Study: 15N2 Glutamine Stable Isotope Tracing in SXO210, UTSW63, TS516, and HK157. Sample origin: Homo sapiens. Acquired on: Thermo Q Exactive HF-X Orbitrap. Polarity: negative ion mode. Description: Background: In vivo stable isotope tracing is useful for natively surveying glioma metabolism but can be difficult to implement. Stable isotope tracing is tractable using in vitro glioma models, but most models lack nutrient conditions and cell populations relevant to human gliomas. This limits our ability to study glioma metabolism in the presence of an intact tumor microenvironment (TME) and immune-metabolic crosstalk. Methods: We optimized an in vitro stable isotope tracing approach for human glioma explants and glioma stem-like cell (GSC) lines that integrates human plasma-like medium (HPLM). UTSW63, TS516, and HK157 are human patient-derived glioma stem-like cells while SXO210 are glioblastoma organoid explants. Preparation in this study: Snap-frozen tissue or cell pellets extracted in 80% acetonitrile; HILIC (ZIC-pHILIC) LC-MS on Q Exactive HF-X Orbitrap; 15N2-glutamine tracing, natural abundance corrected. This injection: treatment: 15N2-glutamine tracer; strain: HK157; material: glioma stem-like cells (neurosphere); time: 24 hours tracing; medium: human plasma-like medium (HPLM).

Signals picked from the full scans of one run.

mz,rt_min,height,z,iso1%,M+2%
221.012,8.77,2.3e5,-,-,-
125.024,8.77,2.2e5,-,-,-
366.109,8.77,2.0e5,-,-,-
205.052,8.77,1.2e5,-,-,-
171.006,8.77,9.3e4,-,-,-
223.020,8.77,8.2e4,-,-,-
159.030,8.77,6.0e4,-,-,-
201.038,8.77,5.7e4,-,-,-
478.042,8.77,5.6e4,-,-,-
382.989,8.77,4.3e4,-,-,-
343.062,8.77,4.2e4,-,-,-
197.010,8.77,4.2e4,-,-,-
126.905,8.77,3.6e4,-,-,-
181.072,8.77,3.3e4,-,-,-
185.998,8.77,3.1e4,-,-,-
99.009,8.79,1.3e5,-,-,-
271.051,8.79,1.3e5,-,-,-
220.000,8.79,9.3e4,-,-,-
517.086,8.79,7.1e4,-,-,-
384.829,8.79,7.0e4,-,-,-
164.979,8.79,7.0e4,-,-,-
437.037,8.79,6.4e4,-,-,-
533.060,8.79,4.6e4,-,-,-
440.883,8.79,3.7e4,-,-,-
224.858,8.81,1.3e5,-,-,-
179.101,8.81,1.2e5,-,-,-
395.026,8.81,1.1e5,-,-,-
207.044,8.81,7.5e4,-,-,-
411.000,8.81,7.0e4,-,-,-
309.171,8.81,4.4e4,-,-,-
397.044,8.81,4.3e4,-,-,-
631.090,8.81,4.1e4,-,-,-
653.073,8.81,3.9e4,-,-,-
351.038,8.81,3.8e4,-,-,-
78.761,8.81,3.6e4,-,-,-
316.051,8.81,3.2e4,-,-,-
115.003,8.82,2.5e5,-,-,-
89.037,8.82,1.7e5,-,-,-
293.999,8.82,1.6e5,-,-,-
278.025,8.82,1.6e5,-,-,-
224.860,8.82,1.2e5,-,-,-
316.038,8.82,1.2e5,-,-,-
512.071,8.82,5.5e4,-,-,-
113.037,8.82,5.2e4,-,-,-
392.989,8.82,4.8e4,-,-,-
74.033,8.82,4.2e4,-,-,-
78.762,8.82,3.6e4,-,-,-
131.048,8.84,4.5e5,-,-,-
114.019,8.84,4.3e5,-,-,-
196.022,8.84,2.9e5,-,-,-
112.040,8.84,2.5e5,-,-,-
156.030,8.84,2.3e5,-,-,-
315.146,8.84,1.6e5,-,-,-
169.029,8.84,1.6e5,-,-,-
337.023,8.84,1.2e5,-,-,-
168.985,8.84,1.1e5,-,-,-
315.031,8.84,1.1e5,-,-,-
211.996,8.84,8.9e4,-,-,-
197.020,8.84,8.1e4,-,-,-
371.071,8.84,6.6e4,-,-,-
256.043,8.84,5.9e4,-,-,-
126.019,8.84,5.0e4,-,-,-
157.006,8.84,3.7e4,-,-,-
433.972,8.84,3.4e4,-,-,-
115.016,8.86,8.0e4,-,-,-
412.074,8.86,6.4e4,-,-,-
315.981,8.86,6.2e4,-,-,-
149.994,8.86,5.1e4,-,-,-
119.011,8.86,4.9e4,-,-,-
283.091,8.86,4.7e4,-,-,-
157.027,8.86,3.8e4,-,-,-
98.949,8.86,3.4e4,-,-,-
174.084,8.88,5.7e5,1,9,-
173.999,8.88,5.0e5,-,-,-
443.046,8.88,8.6e4,-,-,-
411.990,8.88,7.2e4,-,-,-
526.077,8.88,4.8e4,-,-,-
325.961,8.88,4.6e4,-,-,-
373.029,8.88,3.9e4,-,-,-
95.025,8.88,3.3e4,-,-,-
261.109,8.90,2.5e5,1,13,-
192.018,8.90,2.3e5,-,-,-
314.013,8.90,1.9e5,-,-,-
329.987,8.90,1.5e5,-,-,-
131.035,8.90,1.5e5,-,-,-
314.940,8.90,1.3e5,-,-,-
351.969,8.90,1.3e5,-,-,-
168.949,8.90,1.2e5,-,-,-
169.031,8.90,1.1e5,-,-,-
120.981,8.90,1.1e5,-,-,-
421.064,8.90,1.1e5,-,-,-
243.098,8.90,1.0e5,-,-,-
324.025,8.90,8.4e4,-,-,-
323.008,8.90,8.1e4,-,-,-
367.943,8.90,6.8e4,-,-,-
311.977,8.90,6.5e4,-,-,-
198.918,8.90,5.9e4,-,-,-
198.958,8.90,5.0e4,-,-,-
586.015,8.90,4.9e4,-,-,-
309.988,8.90,4.8e4,-,-,-
413.961,8.90,4.7e4,-,-,-
303.530,8.90,4.7e4,-,-,-
262.106,8.90,4.4e4,-,-,-
253.992,8.90,3.7e4,-,-,-
222.057,8.92,2.7e5,-,-,-
247.984,8.92,2.5e5,-,-,-
168.993,8.92,1.8e5,-,-,-
288.005,8.92,1.0e5,-,-,-
323.028,8.92,1.0e5,-,-,-
378.974,8.92,8.5e4,-,-,-
134.028,8.92,8.0e4,-,-,-
325.034,8.92,7.4e4,-,-,-
335.995,8.92,4.9e4,-,-,-
363.003,8.92,4.8e4,-,-,-
157.050,8.92,4.4e4,-,-,-
173.056,8.92,4.1e4,-,-,-
481.002,8.92,3.9e4,-,-,-
94.982,8.92,3.7e4,-,-,-
243.042,8.94,6.5e5,1,7,-
291.083,8.94,6.4e5,1,9,-
259.016,8.94,2.6e5,-,-,-
445.053,8.94,2.5e5,-,-,-
446.050,8.94,2.1e5,-,-,-
447.047,8.94,1.2e5,-,-,-
224.856,8.94,6.1e4,-,-,-
299.008,8.94,5.3e4,-,-,-
283.034,8.94,5.2e4,-,-,-
157.994,8.94,4.6e4,-,-,-
339.200,8.94,4.1e4,-,-,-
314.002,8.94,4.0e4,-,-,-
427.965,8.94,3.9e4,-,-,-
78.946,8.94,3.8e4,-,-,-
157.062,8.94,3.5e4,-,-,-
356.992,8.96,4.9e5,1,13,-
606.074,8.96,2.2e5,-,-,-
325.184,8.96,1.4e5,1,25,-
112.051,8.96,6.8e4,-,-,-
325.045,8.96,5.4e4,-,-,-
233.078,8.96,4.6e4,-,-,-
323.037,8.96,3.7e4,-,-,-
382.550,8.96,3.5e4,-,-,-
171.066,8.96,3.5e4,-,-,-
262.076,8.96,3.4e4,-,-,-
607.071,8.98,3.6e5,1,58,11
374.979,8.98,2.0e5,-,-,-
390.953,8.98,1.1e5,-,-,-
376.975,8.98,1.1e5,-,-,-
303.032,8.98,6.6e4,-,-,-
139.007,8.98,5.9e4,-,-,-
392.950,8.98,5.5e4,-,-,-
384.986,8.98,5.2e4,-,-,-
613.140,8.98,3.7e4,-,-,-
246.968,9.00,2.7e5,-,-,-
324.945,9.00,2.3e5,-,-,-
203.067,9.00,2.1e5,-,-,-
265.148,9.00,1.7e5,-,-,-
311.168,9.00,1.0e5,-,-,-
384.959,9.00,1.0e5,-,-,-
629.053,9.00,8.5e4,1,44,-
302.533,9.00,6.7e4,-,-,-
174.947,9.00,6.3e4,-,-,-
394.948,9.00,4.3e4,-,-,-
208.065,9.02,9.3e4,-,-,-
193.035,9.02,5.9e4,-,-,-
351.997,9.02,5.2e4,-,-,-
228.957,9.02,5.0e4,-,-,-
289.964,9.02,4.0e4,-,-,-
402.923,9.02,3.2e4,-,-,-
210.931,9.04,3.1e5,-,-,-
385.957,9.04,1.4e5,-,-,-
116.928,9.04,1.4e5,-,-,-
348.998,9.04,5.5e4,-,-,-
319.114,9.04,4.1e4,-,-,-
250.994,9.04,4.0e4,-,-,-
174.962,9.04,3.8e4,-,-,-
380.905,9.04,3.6e4,-,-,-
369.983,9.06,3.2e5,1,10,-
168.948,9.06,1.2e5,-,-,-
425.949,9.06,4.4e4,-,-,-
467.959,9.06,4.1e4,-,-,-
409.975,9.06,4.1e4,-,-,-
188.056,9.06,4.1e4,-,-,-
178.072,9.06,4.0e4,-,-,-
368.985,9.06,3.4e4,-,-,-
219.062,9.06,3.3e4,-,-,-
217.046,9.06,3.2e4,-,-,-
386.977,9.06,3.1e4,-,-,-
347.003,9.08,1.7e5,-,-,-
451.986,9.08,4.2e4,-,-,-
181.072,9.08,3.7e4,-,-,-
145.062,9.08,3.6e4,-,-,-
347.039,9.08,3.3e4,-,-,-
362.906,9.10,7.0e4,-,-,-
270.101,9.12,1.6e5,-,-,-
96.977,9.12,6.2e4,-,-,-
328.980,9.12,3.6e4,-,-,-
189.051,9.14,2.2e5,-,-,-
129.019,9.14,2.0e5,-,-,-
251.003,9.14,7.8e4,-,-,-
229.012,9.14,5.0e4,-,-,-
